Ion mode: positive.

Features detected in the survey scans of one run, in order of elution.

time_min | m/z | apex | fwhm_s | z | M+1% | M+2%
16.48 | 617.580 | 2.0e1 | 8 | - | - | -
16.48 | 229.146 | 1.3e1 | 2 | - | - | -
16.48 | 559.508 | 1.3e1 | 4 | - | - | -
16.48 | 768.724 | 1.0e1 | 6 | - | - | -
16.49 | 580.578 | 3.9e1 | 6 | - | - | -
16.49 | 141.993 | 1.3e1 | 4 | - | - | -
16.49 | 141.000 | 1.2e1 | 4 | - | - | -
16.50 | 355.292 | 9.9e0 | 5 | - | - | -
16.51 | 648.636 | 2.9e1 | 3 | - | - | -
16.51 | 694.703 | 2.7e1 | 5 | - | - | -
16.51 | 644.614 | 2.7e1 | 6 | - | - | -
16.51 | 595.593 | 2.3e1 | 8 | - | - | -
16.51 | 339.348 | 1.8e1 | 7 | - | - | -
16.51 | 105.958 | 1.3e1 | 4 | - | - | -
16.51 | 526.532 | 2.0e1 | 7 | - | - | -
16.51 | 663.666 | 1.9e1 | 8 | - | - | -
16.51 | 217.110 | 1.8e1 | 5 | - | - | -
16.51 | 368.395 | 1.2e1 | 6 | - | - | -
16.52 | 674.653 | 2.3e1 | 5 | - | - | -
16.52 | 732.718 | 1.4e1 | 6 | - | - | -
16.52 | 173.081 | 1.2e1 | 4 | - | - | -
16.53 | 704.691 | 1.7e1 | 4 | - | - | -
16.53 | 587.516 | 1.3e1 | 4 | - | - | -
16.53 | 799.686 | 1.1e1 | 4 | - | - | -
16.53 | 124.088 | 1.0e1 | 6 | - | - | -
16.54 | 592.572 | 3.8e1 | 4 | - | - | -
16.54 | 646.625 | 2.8e1 | 3 | - | - | -
16.54 | 550.542 | 2.4e1 | 4 | - | - | -
16.54 | 603.577 | 2.1e1 | 6 | - | - | -
16.54 | 584.630 | 1.2e1 | 4 | - | - | -
16.54 | 110.020 | 5.1e0 | 8 | - | - | -
16.55 | 579.575 | 2.8e1 | 3 | - | - | -
16.55 | 182.195 | 2.7e1 | 11 | - | - | -
16.55 | 413.271 | 2.2e1 | 4 | - | - | -
16.55 | 215.128 | 1.9e1 | 4 | - | - | -
16.55 | 673.633 | 1.5e1 | 4 | - | - | -
16.55 | 613.543 | 1.4e1 | 8 | - | - | -
16.55 | 927.242 | 1.3e1 | 4 | - | - | -
16.55 | 593.465 | 9.0e0 | 6 | - | - | -
16.56 | 670.639 | 2.0e1 | 6 | - | - | -
16.56 | 391.301 | 1.8e1 | 3 | - | - | -
16.57 | 565.553 | 1.9e1 | 8 | - | - | -
16.57 | 535.494 | 1.5e1 | 4 | - | - | -
16.57 | 591.557 | 2.5e1 | 5 | - | - | -
16.57 | 624.637 | 2.4e1 | 5 | - | - | -
16.57 | 553.557 | 2.0e1 | 9 | - | - | -
16.57 | 510.506 | 1.6e1 | 6 | - | - | -
16.57 | 102.081 | 1.5e1 | 5 | - | - | -
16.57 | 639.572 | 1.4e1 | 7 | - | - | -
16.57 | 709.675 | 1.1e1 | 7 | - | - | -
16.58 | 582.595 | 3.6e1 | 11 | - | - | -
16.58 | 102.129 | 3.3e1 | 7 | - | - | -
16.58 | 688.677 | 2.2e1 | 4 | - | - | -
16.58 | 587.536 | 1.5e1 | 4 | - | - | -
16.59 | 112.016 | 2.9e1 | 3 | - | - | -
16.59 | 647.611 | 2.8e1 | 6 | - | - | -
16.59 | 650.651 | 2.5e1 | 4 | - | - | -
16.59 | 669.598 | 1.0e1 | 6 | - | - | -
16.59 | 653.685 | 9.8e0 | 5 | - | - | -
16.59 | 768.709 | 8.1e0 | 3 | - | - | -
16.59 | 142.098 | 8.1e0 | 5 | - | - | -
16.60 | 600.565 | 2.0e1 | 5 | - | - | -
16.60 | 406.337 | 1.8e1 | 3 | - | - | -
16.60 | 100.509 | 1.3e1 | 4 | - | - | -
16.60 | 507.471 | 1.1e1 | 3 | - | - | -
16.60 | 717.727 | 8.2e0 | 5 | - | - | -
16.61 | 578.573 | 3.3e1 | 13 | - | - | -
16.61 | 217.112 | 2.0e1 | 4 | - | - | -
16.61 | 586.537 | 1.8e1 | 8 | - | - | -
16.62 | 618.609 | 3.1e1 | 8 | - | - | -
16.62 | 626.577 | 1.5e1 | 3 | - | - | -
16.62 | 140.997 | 1.0e1 | 5 | - | - | -
16.62 | 103.961 | 2.7e1 | 8 | - | - | -
16.62 | 538.529 | 2.4e1 | 6 | - | - | -
16.62 | 547.500 | 1.4e1 | 4 | - | - | -
16.63 | 596.611 | 3.0e1 | 4 | - | - | -
16.63 | 616.592 | 1.9e1 | 3 | - | - | -
16.63 | 265.966 | 1.2e1 | 2 | - | - | -
16.64 | 568.592 | 2.7e1 | 4 | - | - | -
16.65 | 606.602 | 3.8e1 | 5 | - | - | -
16.65 | 261.157 | 2.7e1 | 4 | - | - | -
16.65 | 579.572 | 2.2e1 | 5 | - | - | -
16.65 | 498.506 | 1.2e1 | 7 | - | - | -
16.67 | 783.585 | 3.7e1 | 4 | - | - | -
16.67 | 580.590 | 3.4e1 | 4 | - | - | -
16.67 | 524.510 | 1.8e1 | 6 | - | - | -
16.67 | 487.355 | 1.4e1 | 3 | - | - | -
16.67 | 537.523 | 1.3e1 | 6 | - | - | -
16.67 | 556.584 | 1.0e1 | 4 | - | - | -
16.68 | 604.582 | 3.6e1 | 4 | - | - | -
16.68 | 619.600 | 2.7e1 | 6 | - | - | -
16.68 | 650.659 | 2.3e1 | 6 | - | - | -
16.68 | 601.529 | 1.8e1 | 3 | - | - | -
16.68 | 647.627 | 2.8e1 | 7 | - | - | -
16.68 | 170.095 | 1.3e1 | 6 | - | - | -
16.68 | 147.933 | 9.9e0 | 5 | - | - | -
16.69 | 609.609 | 2.9e1 | 6 | - | - | -
16.69 | 560.521 | 1.6e1 | 8 | - | - | -
16.69 | 491.461 | 8.9e0 | 7 | - | - | -
16.69 | 927.263 | 8.1e0 | 6 | - | - | -
16.70 | 633.598 | 3.3e1 | 7 | - | - | -
16.70 | 273.169 | 3.1e1 | 10 | - | - | -
16.70 | 602.563 | 2.6e1 | 6 | - | - | -
16.70 | 589.537 | 2.3e1 | 7 | - | - | -
16.70 | 540.559 | 2.0e1 | 4 | - | - | -
16.70 | 525.516 | 1.5e1 | 6 | - | - | -
16.70 | 584.500 | 1.0e1 | 4 | - | - | -
16.71 | 551.539 | 2.3e1 | 6 | - | - | -
16.71 | 623.627 | 2.2e1 | 6 | - | - | -
16.71 | 443.343 | 1.9e1 | 4 | - | - | -
16.71 | 669.599 | 1.4e1 | 4 | - | - | -
16.71 | 727.629 | 8.1e0 | 4 | - | - | -
16.71 | 157.093 | 6.6e0 | 6 | - | - | -
16.72 | 596.621 | 4.0e1 | 4 | - | - | -
16.72 | 338.344 | 3.8e1 | 4 | - | - | -
16.72 | 618.603 | 3.5e1 | 7 | - | - | -
16.72 | 605.583 | 2.9e1 | 5 | - | - | -
16.72 | 548.526 | 2.2e1 | 4 | - | - | -
16.72 | 617.590 | 2.1e1 | 6 | - | - | -
16.72 | 740.705 | 1.1e1 | 5 | - | - | -
16.72 | 473.339 | 7.1e0 | 7 | - | - | -
16.73 | 618.592 | 3.4e1 | 5 | - | - | -
16.73 | 608.606 | 3.3e1 | 3 | - | - | -
16.73 | 621.616 | 2.9e1 | 5 | - | - | -
16.73 | 507.473 | 1.1e1 | 4 | - | - | -
16.73 | 543.454 | 9.1e0 | 4 | - | - | -
16.73 | 630.599 | 2.7e1 | 4 | - | - | -
16.73 | 243.895 | 8.1e0 | 5 | - | - | -
16.74 | 273.174 | 2.8e1 | 5 | - | - | -
16.74 | 535.490 | 1.8e1 | 7 | - | - | -
16.74 | 708.735 | 1.7e1 | 4 | - | - | -
16.74 | 573.520 | 1.5e1 | 5 | - | - | -
16.74 | 780.727 | 5.1e0 | 3 | - | - | -
16.75 | 594.597 | 3.3e1 | 7 | - | - | -
16.75 | 646.627 | 3.2e1 | 10 | - | - | -
16.75 | 538.539 | 2.7e1 | 3 | - | - | -
16.75 | 574.527 | 2.3e1 | 3 | - | - | -
16.75 | 136.023 | 1.4e1 | 6 | - | - | -
16.75 | 514.525 | 9.1e0 | 4 | - | - | -
16.75 | 503.427 | 8.1e0 | 5 | - | - | -
16.76 | 378.336 | 4.1e0 | 3 | - | - | -
16.77 | 217.109 | 1.8e1 | 6 | - | - | -
16.77 | 642.582 | 1.6e1 | 6 | - | - | -
16.77 | 726.666 | 9.8e0 | 3 | - | - | -
16.78 | 550.538 | 2.7e1 | 13 | - | - | -
16.78 | 661.624 | 1.7e1 | 5 | - | - | -
16.78 | 542.129 | 1.1e1 | 4 | - | - | -
16.79 | 650.654 | 2.8e1 | 4 | - | - | -
16.79 | 631.593 | 2.5e1 | 8 | - | - | -
16.79 | 605.592 | 2.5e1 | 3 | - | - | -
16.79 | 508.493 | 1.4e1 | 3 | - | - | -
16.79 | 518.469 | 1.3e1 | 8 | - | - | -
16.79 | 552.547 | 3.5e1 | 15 | - | - | -
16.79 | 546.497 | 1.7e1 | 5 | - | - | -
16.79 | 547.502 | 1.7e1 | 4 | - | - | -
16.79 | 215.129 | 1.5e1 | 4 | - | - | -
16.79 | 573.508 | 1.2e1 | 4 | - | - | -
16.79 | 682.613 | 1.2e1 | 3 | - | - | -
16.79 | 139.993 | 8.1e0 | 4 | - | - | -
16.80 | 657.605 | 1.8e1 | 4 | - | - | -
16.80 | 663.650 | 1.4e1 | 5 | - | - | -
16.80 | 492.450 | 8.1e0 | 5 | - | - | -
16.81 | 616.564 | 2.3e1 | 5 | - | - | -
16.81 | 674.675 | 1.7e1 | 8 | - | - | -
16.81 | 637.655 | 1.7e1 | 4 | - | - | -
16.81 | 629.580 | 1.6e1 | 4 | - | - | -
16.81 | 597.577 | 1.5e1 | 5 | - | - | -
16.81 | 531.378 | 1.1e1 | 3 | - | - | -
16.82 | 537.181 | 3.3e1 | 5 | 1 | 54 | -
16.82 | 648.620 | 3.0e1 | 6 | - | - | -
16.82 | 182.196 | 2.6e1 | 8 | - | - | -
16.82 | 102.083 | 1.7e1 | 5 | - | - | -
16.82 | 639.580 | 1.3e1 | 5 | - | - | -
16.82 | 531.474 | 9.6e0 | 3 | - | - | -
16.83 | 652.675 | 1.9e1 | 5 | - | - | -
16.83 | 684.640 | 1.7e1 | 12 | - | - | -
16.83 | 158.968 | 1.4e1 | 7 | - | - | -
16.84 | 662.645 | 3.1e1 | 7 | - | - | -
16.84 | 619.427 | 9.9e0 | 6 | - | - | -
16.84 | 656.620 | 1.7e1 | 4 | - | - | -
16.84 | 724.698 | 1.4e1 | 6 | - | - | -
16.84 | 355.278 | 1.3e1 | 9 | - | - | -
16.84 | 482.472 | 8.1e0 | 3 | - | - | -
16.85 | 582.582 | 3.3e1 | 7 | - | - | -
16.85 | 643.591 | 2.4e1 | 5 | - | - | -
16.85 | 525.493 | 1.4e1 | 4 | - | - | -
16.85 | 147.933 | 8.1e0 | 5 | - | - | -
16.86 | 606.601 | 3.2e1 | 3 | - | - | -
16.86 | 170.101 | 1.9e1 | 9 | - | - | -
16.86 | 102.089 | 1.5e1 | 6 | - | - | -
16.86 | 537.517 | 1.4e1 | 6 | - | - | -
16.86 | 124.090 | 1.2e1 | 5 | - | - | -
16.86 | 105.957 | 1.1e1 | 5 | - | - | -
16.87 | 551.531 | 2.0e1 | 7 | - | - | -
16.87 | 663.663 | 1.5e1 | 4 | - | - | -
16.87 | 157.089 | 1.1e1 | 11 | - | - | -
16.88 | 632.607 | 3.7e1 | 9 | - | - | -
16.88 | 633.600 | 2.4e1 | 6 | - | - | -
16.88 | 704.697 | 2.1e1 | 6 | - | - | -
16.88 | 657.588 | 1.9e1 | 3 | - | - | -
16.88 | 484.474 | 1.2e1 | 4 | - | - | -
16.89 | 595.592 | 2.6e1 | 4 | - | - | -
16.89 | 732.705 | 1.6e1 | 4 | - | - | -
16.89 | 706.606 | 8.1e0 | 5 | - | - | -
16.90 | 590.555 | 3.0e1 | 6 | - | - | -
16.90 | 575.525 | 2.0e1 | 6 | - | - | -
16.90 | 625.650 | 1.6e1 | 7 | - | - | -
16.90 | 754.732 | 7.1e0 | 6 | - | - | -
16.90 | 568.575 | 3.2e1 | 4 | - | - | -
16.90 | 616.585 | 2.8e1 | 4 | - | - | -
16.90 | 645.602 | 2.3e1 | 4 | - | - | -
16.90 | 644.607 | 2.1e1 | 6 | - | - | -
16.90 | 512.515 | 1.6e1 | 8 | - | - | -
16.90 | 498.513 | 1.3e1 | 4 | - | - | -
16.91 | 648.640 | 3.5e1 | 8 | - | - | -
16.91 | 731.708 | 9.1e0 | 4 | - | - | -
16.91 | 112.086 | 7.1e0 | 7 | - | - | -
16.92 | 636.640 | 3.9e1 | 7 | - | - | -
16.92 | 604.586 | 3.9e1 | 13 | - | - | -
16.92 | 582.600 | 3.4e1 | 15 | - | - | -
16.92 | 566.572 | 3.3e1 | 5 | - | - | -
16.92 | 573.510 | 1.7e1 | 5 | - | - | -
16.93 | 564.541 | 3.0e1 | 4 | - | - | -
16.93 | 650.671 | 2.4e1 | 5 | - | - | -
16.93 | 603.567 | 1.9e1 | 4 | - | - | -
16.93 | 359.232 | 1.6e1 | 4 | - | - | -
16.93 | 136.021 | 9.1e0 | 4 | - | - | -
16.93 | 497.470 | 8.1e0 | 5 | - | - | -
16.94 | 617.572 | 2.3e1 | 5 | - | - | -
16.94 | 215.129 | 2.1e1 | 4 | - | - | -
16.94 | 696.652 | 1.6e1 | 5 | - | - | -
16.94 | 521.477 | 1.0e1 | 6 | - | - | -
16.95 | 594.595 | 3.5e1 | 4 | - | - | -
16.96 | 592.572 | 3.4e1 | 4 | - | - | -
16.96 | 567.575 | 2.0e1 | 4 | - | - | -
16.96 | 526.539 | 1.5e1 | 5 | - | - | -
16.96 | 699.667 | 1.0e1 | 4 | - | - | -
16.97 | 565.548 | 2.2e1 | 12 | - | - | -
16.97 | 663.652 | 1.8e1 | 4 | - | - | -
16.98 | 697.666 | 3.0e1 | 5 | - | - | -
16.98 | 240.233 | 1.5e1 | 3 | - | - | -
16.99 | 193.159 | 3.6e1 | 3 | - | - | -
16.99 | 407.334 | 3.2e1 | 4 | - | - | -
16.99 | 267.186 | 3.0e1 | 4 | - | - | -
16.99 | 340.145 | 2.7e1 | 3 | - | - | -
16.99 | 175.151 | 2.7e1 | 4 | - | - | -
16.99 | 249.171 | 2.2e1 | 3 | - | - | -
16.99 | 534.491 | 2.2e1 | 3 | - | - | -
16.99 | 520.483 | 1.5e1 | 4 | - | - | -
16.99 | 698.654 | 1.4e1 | 4 | - | - | -
17.00 | 102.128 | 3.1e1 | 4 | - | - | -
17.00 | 571.491 | 1.7e1 | 7 | - | - | -
17.00 | 546.496 | 1.7e1 | 4 | - | - | -
17.00 | 586.533 | 1.4e1 | 4 | - | - | -
17.01 | 662.660 | 2.2e1 | 4 | - | - | -
17.01 | 393.302 | 1.8e1 | 3 | - | - | -
17.01 | 673.656 | 1.8e1 | 9 | - | - | -
17.01 | 112.087 | 1.4e1 | 5 | - | - | -
17.01 | 415.301 | 7.1e0 | 6 | - | - | -
17.02 | 569.570 | 1.5e1 | 5 | - | - | -
17.03 | 576.548 | 3.1e1 | 3 | - | - | -
17.03 | 591.563 | 2.5e1 | 3 | - | - | -
17.03 | 522.511 | 2.1e1 | 5 | - | - | -
17.03 | 549.512 | 1.9e1 | 6 | - | - | -
17.04 | 511.499 | 1.6e1 | 5 | - | - | -
17.04 | 229.144 | 1.1e1 | 4 | - | - | -
17.04 | 157.084 | 1.0e1 | 2 | - | - | -
17.05 | 616.569 | 3.0e1 | 3 | - | - | -
17.05 | 551.540 | 2.1e1 | 4 | - | - | -
17.05 | 597.561 | 1.8e1 | 6 | - | - | -
17.05 | 684.631 | 1.7e1 | 5 | - | - | -
17.05 | 170.099 | 1.4e1 | 5 | - | - | -
17.05 | 641.597 | 1.3e1 | 4 | - | - | -
17.06 | 578.576 | 3.8e1 | 5 | - | - | -
17.06 | 587.540 | 2.0e1 | 10 | - | - | -
17.06 | 692.711 | 2.0e1 | 4 | - | - | -
17.06 | 630.604 | 3.0e1 | 6 | - | - | -
17.06 | 524.525 | 2.7e1 | 5 | - | - | -
17.06 | 602.573 | 2.7e1 | 8 | - | - | -
17.06 | 560.523 | 2.2e1 | 5 | - | - | -
17.06 | 586.538 | 2.1e1 | 6 | - | - | -
17.06 | 657.602 | 2.0e1 | 5 | - | - | -
17.06 | 399.312 | 1.8e1 | 4 | - | - | -
17.06 | 758.723 | 1.5e1 | 4 | - | - | -
17.06 | 533.487 | 1.4e1 | 4 | - | - | -
17.07 | 662.649 | 3.2e1 | 4 | - | - | -
17.07 | 215.129 | 2.3e1 | 9 | - | - | -
17.07 | 547.505 | 2.2e1 | 4 | - | - | -
17.07 | 558.500 | 1.8e1 | 5 | - | - | -
17.07 | 229.146 | 1.7e1 | 4 | - | - | -
17.07 | 420.324 | 1.2e1 | 8 | - | - | -
17.08 | 658.624 | 3.3e1 | 6 | - | - | -
17.08 | 103.959 | 2.4e1 | 24 | - | - | -
17.08 | 626.666 | 1.5e1 | 6 | - | - | -
17.08 | 147.934 | 1.1e1 | 6 | - | - | -
17.09 | 607.604 | 3.6e1 | 9 | - | - | -
17.09 | 534.500 | 2.4e1 | 11 | - | - | -
17.09 | 670.637 | 2.4e1 | 3 | - | - | -
17.09 | 559.502 | 2.3e1 | 7 | - | - | -
17.09 | 737.543 | 1.1e1 | 4 | - | - | -
17.09 | 794.735 | 7.1e0 | 4 | - | - | -
17.10 | 561.525 | 2.0e1 | 4 | - | - | -
17.10 | 102.094 | 1.7e1 | 3 | - | - | -
17.11 | 672.632 | 3.9e1 | 5 | - | - | -
17.11 | 591.571 | 3.6e1 | 5 | - | - | -
17.11 | 661.643 | 2.7e1 | 4 | - | - | -
17.11 | 563.545 | 2.6e1 | 3 | - | - | -
17.11 | 656.624 | 2.3e1 | 8 | - | - | -
17.12 | 549.503 | 3.0e1 | 5 | - | - | -
17.12 | 669.636 | 1.9e1 | 3 | - | - | -
17.12 | 639.670 | 1.6e1 | 4 | - | - | -
17.12 | 653.694 | 1.2e1 | 5 | - | - | -
17.12 | 157.090 | 7.1e0 | 4 | - | - | -
17.13 | 595.602 | 2.7e1 | 4 | - | - | -
17.14 | 548.507 | 3.5e1 | 4 | - | - | -
17.14 | 692.685 | 2.9e1 | 7 | - | - | -
17.14 | 539.536 | 2.6e1 | 3 | - | - | -
17.14 | 217.113 | 2.4e1 | 4 | - | - | -
17.14 | 508.482 | 2.1e1 | 6 | - | - | -
17.14 | 112.089 | 1.2e1 | 6 | - | - | -
17.14 | 112.116 | 9.0e0 | 4 | - | - | -
17.15 | 590.557 | 4.0e1 | 8 | - | - | -
17.15 | 616.580 | 3.8e1 | 6 | - | - | -
17.15 | 623.629 | 3.7e1 | 4 | - | - | -
17.15 | 624.627 | 3.5e1 | 5 | - | - | -
17.15 | 524.513 | 3.2e1 | 5 | - | - | -
17.15 | 526.531 | 2.3e1 | 5 | - | - | -
17.15 | 687.665 | 2.2e1 | 3 | - | - | -
17.15 | 712.248 | 1.7e1 | 5 | - | - | -
17.15 | 493.439 | 1.3e1 | 2 | - | - | -
17.16 | 609.619 | 3.7e1 | 4 | - | - | -
17.16 | 615.557 | 3.5e1 | 4 | - | - | -
17.16 | 684.217 | 3.0e1 | 6 | - | - | -
17.16 | 629.576 | 2.7e1 | 10 | - | - | -
17.16 | 158.963 | 2.2e1 | 4 | - | - | -
17.16 | 124.088 | 1.4e1 | 7 | - | - | -
17.16 | 147.929 | 9.1e0 | 4 | - | - | -
17.17 | 581.588 | 3.4e1 | 8 | - | - | -
17.17 | 619.595 | 3.1e1 | 3 | - | - | -
17.17 | 659.626 | 2.8e1 | 4 | - | - | -
17.17 | 712.667 | 2.1e1 | 4 | - | - | -
17.17 | 521.477 | 2.0e1 | 6 | - | - | -
17.17 | 170.100 | 1.1e1 | 6 | - | - | -
17.17 | 825.708 | 9.9e0 | 6 | - | - | -
17.17 | 470.471 | 8.7e0 | 4 | - | - | -
17.17 | 784.746 | 8.1e0 | 5 | - | - | -
17.17 | 568.582 | 3.6e1 | 3 | - | - | -
17.17 | 567.562 | 3.0e1 | 11 | - | - | -
17.18 | 660.634 | 3.8e1 | 8 | - | - | -
17.18 | 637.639 | 3.7e1 | 3 | - | - | -
17.18 | 688.660 | 3.3e1 | 2 | - | - | -
17.18 | 553.552 | 2.7e1 | 8 | - | - | -
17.18 | 585.504 | 1.4e1 | 5 | - | - | -
17.19 | 443.334 | 3.7e1 | 3 | - | - | -
17.19 | 522.501 | 3.3e1 | 19 | - | - | -
17.19 | 586.526 | 2.1e1 | 5 | - | - | -
17.19 | 498.503 | 1.8e1 | 8 | - | - | -
17.19 | 527.541 | 1.5e1 | 7 | - | - | -
17.19 | 439.408 | 7.2e0 | 4 | - | - | -
17.20 | 662.672 | 3.9e1 | 9 | - | - | -
17.20 | 560.523 | 2.3e1 | 5 | - | - | -
17.20 | 613.555 | 2.2e1 | 6 | - | - | -
17.20 | 651.661 | 2.2e1 | 4 | - | - | -
17.20 | 587.521 | 2.1e1 | 3 | - | - | -
17.21 | 540.559 | 3.6e1 | 7 | - | - | -
17.21 | 593.591 | 3.5e1 | 6 | - | - | -
17.21 | 670.624 | 2.2e1 | 4 | - | - | -
17.21 | 521.494 | 2.0e1 | 3 | - | - | -
17.21 | 685.211 | 1.2e1 | 4 | - | - | -
17.21 | 429.319 | 1.2e1 | 5 | - | - | -
17.21 | 111.022 | 1.1e1 | 8 | - | - | -
17.22 | 536.525 | 3.9e1 | 5 | - | - | -
17.22 | 595.606 | 3.7e1 | 3 | - | - | -
17.22 | 562.527 | 3.7e1 | 5 | - | - | -
17.22 | 524.528 | 3.4e1 | 8 | - | - | -
17.22 | 226.958 | 2.6e1 | 17 | - | - | -
17.22 | 589.548 | 2.5e1 | 5 | - | - | -
17.22 | 391.287 | 2.0e1 | 4 | - | - | -
17.22 | 754.726 | 1.9e1 | 4 | - | - | -
17.22 | 355.290 | 2.6e1 | 3 | - | - | -
17.22 | 600.555 | 2.1e1 | 6 | - | - | -
17.23 | 488.376 | 1.3e1 | 4 | - | - | -
17.23 | 786.764 | 1.2e1 | 4 | - | - | -
17.23 | 762.735 | 9.1e0 | 3 | - | - | -
17.24 | 549.517 | 3.0e1 | 15 | - | - | -
17.24 | 717.705 | 1.4e1 | 2 | - | - | -
17.25 | 510.508 | 2.9e1 | 10 | - | - | -
17.25 | 673.641 | 2.9e1 | 4 | - | - | -
17.25 | 393.302 | 1.2e1 | 4 | - | - | -
17.26 | 644.602 | 3.4e1 | 8 | - | - | -
17.26 | 616.591 | 3.0e1 | 6 | - | - | -
17.26 | 603.584 | 2.5e1 | 3 | - | - | -
17.26 | 597.609 | 2.5e1 | 5 | - | - | -
17.26 | 675.644 | 2.5e1 | 9 | - | - | -
17.26 | 677.671 | 1.9e1 | 3 | - | - | -
17.26 | 735.701 | 1.7e1 | 5 | - | - | -
17.26 | 721.662 | 1.5e1 | 4 | - | - | -
17.26 | 124.092 | 1.2e1 | 8 | - | - | -
17.27 | 605.574 | 3.7e1 | 15 | - | - | -
17.27 | 658.617 | 3.4e1 | 7 | - | - | -
